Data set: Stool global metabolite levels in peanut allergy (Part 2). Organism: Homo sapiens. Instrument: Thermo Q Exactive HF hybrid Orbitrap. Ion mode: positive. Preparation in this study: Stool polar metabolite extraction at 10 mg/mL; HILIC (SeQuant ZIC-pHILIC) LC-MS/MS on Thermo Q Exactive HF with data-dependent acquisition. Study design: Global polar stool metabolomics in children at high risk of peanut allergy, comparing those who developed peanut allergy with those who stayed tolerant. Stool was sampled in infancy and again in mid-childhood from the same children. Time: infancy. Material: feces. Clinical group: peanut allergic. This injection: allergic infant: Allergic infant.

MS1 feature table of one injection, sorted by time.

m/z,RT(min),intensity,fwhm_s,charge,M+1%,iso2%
225.0847,6.06,1.7e5,27,-,-,-
220.0832,6.06,1.7e5,12,-,-,-
211.1054,6.06,1.6e5,20,-,-,-
259.0823,6.06,1.3e5,31,-,-,-
449.1894,6.06,1.1e5,21,-,-,-
88.0220,6.06,1.1e5,16,-,-,-
288.1818,6.06,9.4e4,25,-,-,-
209.1286,6.06,9.2e4,24,-,-,-
185.0923,6.10,2.2e5,20,-,-,-
178.0535,6.10,1.9e5,23,-,-,-
314.0929,6.10,1.3e5,16,-,-,-
90.0920,6.10,1.2e5,15,-,-,-
198.0765,6.10,1.0e5,19,-,-,-
225.0852,6.12,1.8e5,13,-,-,-
295.1134,6.12,1.7e5,25,-,-,-
147.0850,6.12,1.2e5,11,-,-,-
233.1141,6.12,1.2e5,17,-,-,-
238.0698,6.12,9.8e4,29,-,-,-
226.1290,6.15,3.0e5,24,-,-,-
230.1027,6.15,2.0e5,48,-,-,-
226.1191,6.15,2.0e5,26,-,-,-
393.1886,6.15,1.9e5,32,-,-,-
126.0553,6.15,1.7e5,15,-,-,-
129.0550,6.15,1.1e5,12,-,-,-
408.2311,6.15,9.2e4,26,-,-,-
180.0881,6.17,6.4e5,17,-,-,-
161.1005,6.17,4.9e5,27,-,-,-
272.0573,6.17,2.4e5,21,-,-,-
165.0761,6.17,1.8e5,29,-,-,-
111.0446,6.17,1.5e5,32,-,-,-
199.0830,6.17,1.4e5,13,-,-,-
259.0796,6.17,1.3e5,39,-,-,-
246.1346,6.17,9.6e4,48,-,-,-
170.0564,6.17,9.1e4,18,-,-,-
256.1143,6.17,9.1e4,11,-,-,-
209.0648,6.20,6.3e5,17,-,-,-
186.0764,6.20,5.9e5,24,-,-,-
372.1306,6.20,5.5e5,21,1,21,-
99.0558,6.20,4.7e5,15,-,-,-
220.1786,6.20,4.2e5,8,-,-,-
144.0772,6.20,3.4e5,15,-,-,-
272.0596,6.20,3.1e5,19,-,-,-
357.1194,6.20,2.1e5,18,-,-,-
142.0867,6.20,2.1e5,27,-,-,-
185.0926,6.20,2.1e5,10,-,-,-
115.0506,6.20,2.1e5,16,-,-,-
219.0872,6.20,2.0e5,25,-,-,-
191.1028,6.20,1.7e5,21,-,-,-
203.0922,6.20,1.5e5,7,-,-,-
258.1153,6.20,1.3e5,20,-,-,-
213.0764,6.20,1.3e5,15,-,-,-
238.0714,6.20,1.2e5,17,-,-,-
76.0400,6.20,1.2e5,25,-,-,-
185.0812,6.20,1.1e5,32,-,-,-
269.1061,6.20,1.0e5,17,-,-,-
208.1180,6.20,9.9e4,31,-,-,-
236.1835,6.22,5.6e5,38,-,-,-
222.1217,6.22,5.3e5,22,-,-,-
277.1055,6.22,2.8e5,22,-,-,-
151.0618,6.22,2.5e5,19,-,-,-
162.0751,6.22,1.9e5,23,-,-,-
199.1081,6.22,1.6e5,23,-,-,-
233.1129,6.22,1.4e5,21,-,-,-
282.1437,6.22,1.3e5,55,-,-,-
252.1090,6.22,1.3e5,28,-,-,-
277.0909,6.22,1.2e5,26,-,-,-
288.1425,6.22,1.2e5,25,-,-,-
252.0853,6.22,1.2e5,19,-,-,-
450.1918,6.22,9.2e4,13,-,-,-
379.0978,6.24,2.9e5,27,1,31,-
277.1079,6.24,2.8e5,20,-,-,-
239.1009,6.24,2.5e5,24,-,-,-
393.1843,6.24,2.0e5,28,1,32,-
213.1063,6.24,1.9e5,11,-,-,-
235.1361,6.24,1.5e5,17,-,-,-
283.1385,6.24,1.3e5,24,-,-,-
197.0925,6.24,1.3e5,8,-,-,-
354.2866,6.24,1.2e5,24,-,-,-
184.0721,6.24,1.2e5,13,-,-,-
313.1318,6.24,1.1e5,22,-,-,-
70.0658,6.24,9.7e4,26,-,-,-
252.0877,6.24,9.1e4,15,-,-,-
182.0815,6.26,6.3e5,23,1,10,-
243.1033,6.26,5.5e5,24,1,12,-
379.1014,6.26,2.8e5,20,1,33,-
357.1160,6.26,2.7e5,22,-,-,-
381.2245,6.26,2.3e5,20,-,-,-
248.1135,6.26,2.1e5,45,-,-,-
294.2552,6.26,1.6e5,41,-,-,-
182.0273,6.26,1.5e5,15,-,-,-
312.1531,6.26,1.1e5,7,-,-,-
220.1760,6.28,5.3e5,16,1,12,-
215.1031,6.28,4.3e5,24,-,-,-
375.1458,6.28,4.2e5,26,1,25,-
461.2128,6.28,3.5e5,22,1,18,-
152.1285,6.28,2.4e5,98,-,-,-
290.1695,6.28,2.3e5,38,-,-,-
246.1457,6.28,2.3e5,28,-,-,-
116.1072,6.28,2.3e5,15,-,-,-
156.0658,6.28,2.3e5,17,-,-,-
239.0991,6.28,2.2e5,24,-,-,-
204.1236,6.28,2.1e5,26,-,-,-
264.1088,6.28,2.0e5,17,-,-,-
162.0765,6.28,2.0e5,4,-,-,-
175.1080,6.28,1.6e5,25,-,-,-
162.1492,6.28,1.6e5,16,-,-,-
247.1104,6.28,1.5e5,19,-,-,-
282.1409,6.28,1.4e5,45,-,-,-
261.1627,6.28,1.2e5,24,-,-,-
226.2270,6.28,1.1e5,9,-,-,-
288.1453,6.28,1.1e5,22,-,-,-
198.0762,6.28,1.0e5,10,-,-,-
112.0874,6.28,1.0e5,16,-,-,-
229.0974,6.28,9.6e4,12,-,-,-
220.2356,6.28,9.1e4,26,-,-,-
136.0330,6.31,5.3e5,6,-,-,-
184.0972,6.31,2.9e5,22,-,-,-
102.0555,6.31,2.7e5,23,-,-,-
187.0605,6.31,2.6e5,20,-,-,-
118.0866,6.31,2.3e5,39,-,-,-
132.1023,6.31,2.3e5,25,-,-,-
171.0846,6.31,1.4e5,24,-,-,-
219.3436,6.31,1.3e5,10,-,-,-
220.8957,6.31,1.2e5,6,-,-,-
173.0923,6.31,1.0e5,12,-,-,-
152.0709,6.31,9.3e4,33,-,-,-
98.0239,6.31,9.0e4,12,-,-,-
373.1341,6.31,8.8e4,17,-,-,-
136.0898,6.33,5.6e5,12,-,-,-
381.2210,6.33,2.7e5,18,1,10,-
124.0399,6.33,2.5e5,19,-,-,-
188.1285,6.33,1.9e5,9,-,-,-
294.2525,6.33,1.5e5,36,-,-,-
283.1409,6.33,1.5e5,10,-,-,-
131.0640,6.33,1.4e5,15,-,-,-
277.0929,6.33,1.4e5,10,-,-,-
233.1138,6.33,1.4e5,7,-,-,-
112.0760,6.33,1.3e5,8,-,-,-
180.1596,6.33,1.1e5,5,-,-,-
214.0690,6.33,1.1e5,10,-,-,-
328.1369,6.33,1.1e5,16,-,-,-
408.2359,6.33,1.0e5,18,-,-,-
404.1027,6.33,1.0e5,8,-,-,-
247.1121,6.33,9.9e4,16,-,-,-
111.0445,6.33,9.1e4,16,-,-,-
252.2421,6.33,8.9e4,12,-,-,-
461.2082,6.35,4.6e5,19,1,26,-
213.1065,6.35,2.8e5,15,-,-,-
290.1719,6.35,2.4e5,37,-,-,-
165.0549,6.35,2.0e5,30,-,-,-
216.0860,6.35,1.6e5,23,-,-,-
312.1928,6.35,1.6e5,35,-,-,-
230.0425,6.35,1.4e5,5,-,-,-
105.0428,6.35,1.2e5,69,-,-,-
421.1253,6.35,1.1e5,15,-,-,-
202.2279,6.35,1.0e5,12,-,-,-
338.3403,6.35,1.0e5,8,-,-,-
174.9980,6.35,9.5e4,7,-,-,-
361.2078,6.35,9.0e4,4,-,-,-
235.0966,6.35,9.0e4,13,-,-,-
245.0947,6.37,4.2e5,22,-,-,-
236.1834,6.37,3.9e5,151,-,-,-
307.1187,6.37,2.6e5,19,-,-,-
231.1128,6.37,2.5e5,29,-,-,-
334.1871,6.37,2.2e5,19,1,30,-
139.0180,6.37,1.8e5,19,-,-,-
147.0848,6.37,1.4e5,29,-,-,-
252.1064,6.37,1.4e5,9,-,-,-
257.1869,6.37,1.3e5,45,-,-,-
214.1073,6.37,1.0e5,8,-,-,-
324.1302,6.39,1.6e5,27,-,-,-
177.0886,6.39,1.6e5,20,-,-,-
136.0046,6.39,1.5e5,7,-,-,-
189.0952,6.39,1.3e5,8,-,-,-
247.0802,6.39,1.3e5,8,-,-,-
404.0986,6.39,1.2e5,23,-,-,-
100.1126,6.39,1.0e5,17,-,-,-
190.0714,6.39,1.0e5,8,-,-,-
247.1666,6.39,9.2e4,10,-,-,-
148.0606,6.39,9.0e4,12,-,-,-
126.0666,6.41,6.6e5,16,-,-,-
286.1407,6.41,2.9e5,26,1,14,-
226.1070,6.41,1.8e5,27,-,-,-
136.4395,6.41,1.6e5,16,-,-,-
219.0872,6.41,1.2e5,19,-,-,-
135.7148,6.41,9.7e4,5,-,-,-
302.1582,6.41,9.7e4,16,-,-,-
208.0606,6.44,3.7e5,16,-,-,-
132.1022,6.44,2.4e5,17,-,-,-
231.0850,6.44,2.0e5,37,-,-,-
158.1179,6.44,1.9e5,19,-,-,-
126.0554,6.44,1.9e5,18,-,-,-
277.0689,6.44,1.4e5,16,-,-,-
324.1271,6.44,1.3e5,23,-,-,-
280.1401,6.44,1.2e5,31,-,-,-
308.1203,6.44,1.2e5,15,-,-,-
317.1589,6.44,1.1e5,20,-,-,-
241.1164,6.44,1.0e5,10,-,-,-
293.1337,6.44,9.1e4,15,-,-,-
230.0484,6.44,8.8e4,14,-,-,-
146.0604,6.46,5.3e5,18,-,-,-
307.1155,6.46,2.9e5,18,-,-,-
334.1842,6.46,2.7e5,19,-,-,-
286.1381,6.46,2.6e5,29,-,-,-
216.0876,6.46,1.7e5,24,-,-,-
133.0691,6.46,1.7e5,19,-,-,-
131.0642,6.46,1.5e5,7,-,-,-
136.1190,6.46,1.5e5,11,-,-,-
136.0454,6.46,1.3e5,8,-,-,-
214.0693,6.46,1.3e5,4,-,-,-
195.0764,6.46,1.2e5,19,-,-,-
351.1744,6.46,1.2e5,43,-,-,-
172.0605,6.46,1.2e5,23,-,-,-
260.1115,6.46,1.2e5,50,-,-,-
184.0605,6.46,9.5e4,9,-,-,-
188.1284,6.48,5.3e5,11,-,-,-
246.1437,6.48,2.0e5,32,-,-,-
312.1900,6.48,1.9e5,30,-,-,-
177.1024,6.48,1.9e5,15,-,-,-
282.0989,6.48,1.8e5,21,-,-,-
230.0413,6.48,1.5e5,13,-,-,-
570.3622,6.48,1.2e5,24,-,-,-
253.1192,6.48,1.2e5,15,-,-,-
168.0657,6.48,1.1e5,10,-,-,-
129.0662,6.48,1.1e5,7,-,-,-
373.2790,6.48,1.1e5,32,-,-,-
285.1318,6.48,1.0e5,13,-,-,-
190.0502,6.48,9.7e4,14,-,-,-
302.1610,6.48,9.5e4,12,-,-,-
247.1654,6.48,9.5e4,15,-,-,-
394.1473,6.48,9.5e4,14,-,-,-
635.3052,6.48,9.0e4,19,-,-,-
311.1476,6.51,3.5e5,30,-,-,-
198.0739,6.51,2.7e5,14,-,-,-
231.1135,6.51,2.3e5,15,-,-,-
254.1033,6.51,1.8e5,24,-,-,-
253.1171,6.51,1.5e5,25,-,-,-
257.1846,6.51,1.3e5,43,-,-,-
252.2437,6.51,1.2e5,20,-,-,-
216.1430,6.51,9.6e4,11,-,-,-
171.0370,6.51,9.3e4,18,-,-,-
146.9808,6.54,2.5e5,18,-,-,-
118.0867,6.54,2.0e5,19,-,-,-
129.1025,6.54,1.8e5,6,-,-,-
173.0811,6.54,1.6e5,28,-,-,-
282.1018,6.54,1.6e5,28,-,-,-
289.1630,6.54,1.5e5,36,-,-,-
139.0755,6.54,1.2e5,14,-,-,-
275.0764,6.54,1.2e5,20,-,-,-
308.1224,6.54,1.0e5,12,-,-,-
171.1171,6.54,9.9e4,22,-,-,-
162.1504,6.54,9.4e4,16,-,-,-
268.1167,6.54,9.2e4,24,-,-,-
135.6860,6.54,8.9e4,17,-,-,-
241.0677,6.54,8.7e4,13,-,-,-
254.1007,6.56,2.5e5,24,-,-,-
158.1181,6.56,1.8e5,13,-,-,-
189.0765,6.56,1.8e5,15,-,-,-
255.1437,6.56,1.7e5,37,-,-,-
90.0919,6.56,1.5e5,65,-,-,-
248.1139,6.56,1.4e5,26,-,-,-
570.3669,6.56,1.1e5,13,1,51,-
244.1531,6.56,1.0e5,29,-,-,-
194.0846,6.56,1.0e5,17,-,-,-
195.0771,6.56,9.8e4,8,-,-,-
204.1063,6.56,9.3e4,13,-,-,-
136.0053,6.56,8.9e4,10,-,-,-
130.0865,6.58,5.3e5,22,-,-,-
112.0398,6.58,3.7e5,11,-,-,-
311.1447,6.58,3.5e5,32,-,-,-
253.0917,6.58,2.8e5,20,-,-,-
192.0866,6.58,2.1e5,22,-,-,-
289.1656,6.58,1.7e5,32,-,-,-
255.1462,6.58,1.7e5,37,-,-,-
171.0634,6.58,1.4e5,15,-,-,-
139.0182,6.58,1.3e5,13,-,-,-
280.1375,6.58,1.2e5,21,-,-,-
244.1555,6.58,1.2e5,26,-,-,-
275.0734,6.58,1.2e5,18,-,-,-
226.1083,6.58,1.2e5,7,-,-,-
88.0763,6.58,1.2e5,36,-,-,-
234.0972,6.58,1.0e5,28,-,-,-
142.0616,6.58,9.4e4,10,-,-,-
178.1077,6.58,9.0e4,16,-,-,-
200.0919,6.60,4.2e5,58,-,-,-
449.1102,6.60,2.7e5,18,1,28,-
306.1923,6.60,2.7e5,32,-,-,-
198.0745,6.60,1.5e5,11,-,-,-
188.0547,6.60,1.1e5,10,-,-,-
87.0641,6.60,9.2e4,16,-,-,-
240.0872,6.63,5.4e5,13,1,9,-
383.0084,6.63,3.6e5,12,1,13,-
129.1026,6.63,2.8e5,7,-,-,-
253.0940,6.63,2.6e5,19,-,-,-
147.0656,6.63,2.6e5,22,-,-,-
130.0503,6.63,1.5e5,10,-,-,-
207.1064,6.63,1.5e5,29,-,-,-
168.0328,6.63,1.3e5,16,-,-,-
225.0857,6.63,1.2e5,23,-,-,-
180.1599,6.63,9.4e4,23,-,-,-
331.1354,6.63,9.0e4,15,-,-,-
156.0659,6.65,5.5e5,22,-,-,-
240.0855,6.65,5.4e5,15,1,10,-
383.0047,6.65,4.7e5,12,1,10,-
176.1284,6.65,4.5e5,15,-,-,-
167.0697,6.65,4.3e5,16,-,-,-
449.1056,6.65,3.8e5,16,1,20,-
374.1461,6.65,2.8e5,16,-,-,-
178.0727,6.65,2.2e5,18,-,-,-
249.1277,6.65,1.8e5,12,-,-,-
126.0555,6.65,1.6e5,11,-,-,-
270.1346,6.65,1.4e5,16,-,-,-
303.0483,6.65,1.3e5,16,-,-,-
303.0512,6.65,1.3e5,15,-,-,-
273.1932,6.65,1.0e5,16,-,-,-
105.0428,6.65,1.0e5,14,-,-,-
173.0923,6.65,9.8e4,18,-,-,-
331.1393,6.65,8.7e4,9,-,-,-
182.1027,6.67,2.7e5,22,-,-,-
205.1182,6.67,9.9e4,9,-,-,-
204.1240,6.69,1.3e5,15,-,-,-
228.0851,6.71,2.2e5,33,-,-,-
132.1024,6.71,2.1e5,14,-,-,-
166.0346,6.71,1.7e5,11,-,-,-
183.0767,6.71,1.6e5,20,-,-,-
192.1233,6.71,1.3e5,21,-,-,-
231.0872,6.71,1.1e5,26,-,-,-
236.1120,6.74,4.6e5,9,-,-,-
194.0851,6.74,2.1e5,12,-,-,-
95.0608,6.74,1.0e5,15,-,-,-
200.0924,6.76,3.4e5,10,-,-,-
219.1344,6.76,3.3e5,8,-,-,-
306.1895,6.76,3.2e5,32,-,-,-
271.0799,6.76,2.6e5,23,-,-,-
270.1319,6.76,1.6e5,16,-,-,-
114.0666,6.76,1.4e5,15,-,-,-
100.1127,6.76,1.4e5,21,-,-,-
130.0503,6.76,1.3e5,11,-,-,-
192.0872,6.76,1.2e5,15,-,-,-
133.0694,6.76,1.2e5,5,-,-,-
218.1024,6.78,3.2e5,15,-,-,-
166.1116,6.78,1.8e5,16,-,-,-
152.0380,6.78,1.4e5,24,-,-,-
236.1128,6.80,6.1e5,19,-,-,-
204.0871,6.80,5.2e5,19,1,8,-
294.1558,6.80,3.2e5,19,-,-,-
146.9807,6.80,2.8e5,83,-,-,-
186.0765,6.80,2.8e5,28,-,-,-
271.0773,6.80,2.4e5,19,-,-,-
147.0768,6.80,2.3e5,23,-,-,-
128.0712,6.80,1.7e5,17,-,-,-
129.0664,6.80,1.7e5,13,-,-,-
194.1394,6.80,1.1e5,33,-,-,-
222.1338,6.80,1.1e5,14,-,-,-
246.0984,6.80,9.8e4,7,-,-,-
247.1090,6.80,9.6e4,15,-,-,-
118.0868,6.82,4.0e5,11,-,-,-
230.1571,6.82,3.1e5,6,-,-,-
145.0498,6.82,2.0e5,9,-,-,-
193.0977,6.82,2.0e5,17,-,-,-
95.0610,6.82,1.6e5,21,-,-,-
111.0559,6.82,1.4e5,36,-,-,-
258.0950,6.82,1.3e5,48,-,-,-
192.1238,6.82,1.2e5,10,-,-,-
201.0872,6.82,1.0e5,19,-,-,-
199.0828,6.82,9.7e4,15,-,-,-
125.0714,6.85,2.7e5,15,-,-,-
130.0506,6.85,1.0e5,8,-,-,-
166.0610,6.85,9.7e4,8,-,-,-
258.0962,6.87,1.8e5,22,-,-,-
154.0502,6.87,1.8e5,17,-,-,-
232.1168,6.87,1.6e5,44,-,-,-
95.0611,6.87,1.2e5,13,-,-,-
354.1639,6.87,8.8e4,14,-,-,-
217.0689,6.89,5.9e5,15,-,-,-
242.1569,6.89,4.0e5,18,-,-,-
178.0533,6.89,3.7e5,8,-,-,-
635.3081,6.89,1.0e5,27,-,-,-
105.0429,6.89,9.9e4,14,-,-,-
131.0491,6.89,9.2e4,7,-,-,-
166.1254,6.92,5.3e5,9,-,-,-
166.0508,6.92,3.8e5,16,-,-,-
294.1530,6.92,3.6e5,33,1,17,-
184.0583,6.92,3.3e5,21,-,-,-
187.1080,6.92,2.7e5,58,-,-,-
243.0850,6.92,2.5e5,26,-,-,-
246.1095,6.92,1.8e5,17,-,-,-
182.0813,6.92,1.5e5,20,-,-,-
219.1347,6.92,1.4e5,11,-,-,-
354.1674,6.92,1.2e5,11,-,-,-
149.0814,6.92,1.2e5,7,-,-,-
326.0356,6.92,1.1e5,12,-,-,-
144.1022,6.92,9.7e4,11,-,-,-
274.1295,6.92,9.3e4,17,-,-,-
156.1021,6.92,9.3e4,24,-,-,-
162.1132,6.95,2.5e5,14,-,-,-
232.1189,6.95,2.0e5,25,-,-,-
159.0655,6.95,1.6e5,21,-,-,-
150.0763,6.95,1.4e5,11,-,-,-
99.0448,6.95,1.3e5,31,-,-,-
